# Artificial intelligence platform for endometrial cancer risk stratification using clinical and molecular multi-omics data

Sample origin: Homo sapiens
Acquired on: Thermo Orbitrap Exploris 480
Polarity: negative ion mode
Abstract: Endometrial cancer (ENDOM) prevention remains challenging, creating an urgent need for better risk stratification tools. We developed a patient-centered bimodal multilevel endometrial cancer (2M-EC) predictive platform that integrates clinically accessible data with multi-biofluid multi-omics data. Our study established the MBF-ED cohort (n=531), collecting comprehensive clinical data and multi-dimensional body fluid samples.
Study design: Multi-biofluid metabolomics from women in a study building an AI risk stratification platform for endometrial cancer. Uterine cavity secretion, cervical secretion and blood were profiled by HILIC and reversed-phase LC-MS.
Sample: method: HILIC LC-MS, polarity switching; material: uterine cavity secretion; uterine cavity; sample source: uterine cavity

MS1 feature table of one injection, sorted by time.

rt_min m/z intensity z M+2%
9.67 166.984 2.7e6 - -
9.68 75.009 1.4e6 - -
9.70 221.155 4.5e5 - -
9.71 141.017 3.1e6 - -
9.71 78.919 8.5e5 - -
9.72 293.176 6.7e5 1 -
9.72 135.030 5.0e5 - -
9.72 147.030 3.0e5 - -
9.73 133.014 9.7e5 - -
9.73 165.040 2.8e5 - -
9.77 80.917 9.4e5 - -
9.78 103.040 2.3e6 - -
9.78 116.072 6.9e5 - -
9.79 309.171 1.8e6 - -
9.81 75.009 1.5e6 - -
9.81 80.917 1.1e6 - -
9.81 74.025 1.1e6 - -
9.81 90.028 6.9e5 - -
9.81 73.030 5.5e5 - -
9.84 195.906 9.8e5 1 5
9.84 284.920 2.8e5 - -
9.85 272.883 1.0e6 - -
9.85 236.953 6.4e5 - -
9.85 182.032 4.0e5 - -
9.85 192.911 3.7e5 - -
9.85 196.903 3.3e5 - -
9.85 211.109 3.3e5 1 -
9.87 124.040 4.1e5 - -
9.88 285.989 1.9e6 - -
9.88 78.919 1.0e6 - -
9.88 173.958 5.3e5 - -
9.88 244.961 4.5e5 - -
9.88 227.005 3.1e5 - -
9.88 167.983 3.0e5 1 -
9.91 75.009 1.2e6 - -
9.91 124.040 4.5e5 1 -
9.95 174.955 3.8e5 - -
9.96 632.173 3.7e5 1 -
9.97 196.994 1.9e6 - -
9.97 292.892 3.2e5 - -
9.98 154.947 2.3e6 - -
9.98 117.929 4.6e5 - -
9.98 674.183 3.5e5 1 -
9.98 167.021 2.8e5 - -
9.99 232.925 1.5e6 - -
9.99 178.984 5.2e5 - -
9.99 112.052 4.0e5 - -
9.99 208.935 2.9e5 - -
9.99 155.947 2.8e5 - -
10.00 256.961 3.4e5 - -
10.01 119.017 5.3e5 - -
10.01 94.981 5.2e5 - -
10.01 130.087 3.5e5 - -
10.03 80.917 1.0e6 - -
10.05 75.009 8.7e5 - -
10.05 117.929 4.4e5 - -
10.08 80.917 9.8e5 - -
10.08 221.031 4.1e5 - -
10.11 103.040 9.9e5 - -
10.11 121.030 3.1e5 - -
10.16 80.917 8.3e5 - -
10.16 95.952 2.9e5 - -
10.17 117.929 4.0e5 - -
10.23 101.061 4.5e5 - -
10.24 103.040 7.7e5 - -
10.25 95.952 2.8e5 - -
10.30 103.040 7.0e5 - -
10.36 101.061 5.0e5 - -
10.47 115.921 3.8e5 - -
10.49 125.929 5.6e5 - -
10.65 76.970 5.5e5 - -
10.69 98.025 4.7e5 - -
10.73 134.895 4.0e5 - -
10.75 115.921 7.3e5 - -
10.85 204.971 9.8e5 - -
10.85 246.981 7.2e5 - -
10.85 262.955 4.8e5 - -
10.86 125.929 1.0e6 - -
10.88 115.921 1.3e6 - -
10.93 343.995 3.6e6 1 2
10.93 125.929 1.1e6 - -
10.93 96.970 2.9e5 - -
10.95 78.919 1.0e6 - -
10.95 73.030 8.3e5 - -
10.97 285.989 1.4e6 - -
10.97 220.945 5.9e5 - -
10.98 115.921 1.5e6 1 -
10.98 162.960 5.5e5 - -
11.02 78.919 1.2e6 - -
11.02 286.916 5.5e5 - -
11.03 80.917 1.2e6 - -
11.03 270.943 4.2e5 - -
11.05 326.909 2.8e5 - -
11.07 78.919 1.1e6 - -
11.09 115.921 1.5e6 - -
11.14 115.921 1.6e6 - -
11.15 228.932 5.0e5 - -
11.17 87.009 7.6e5 - -
11.20 115.921 1.8e6 - -
11.20 95.980 1.2e6 - -
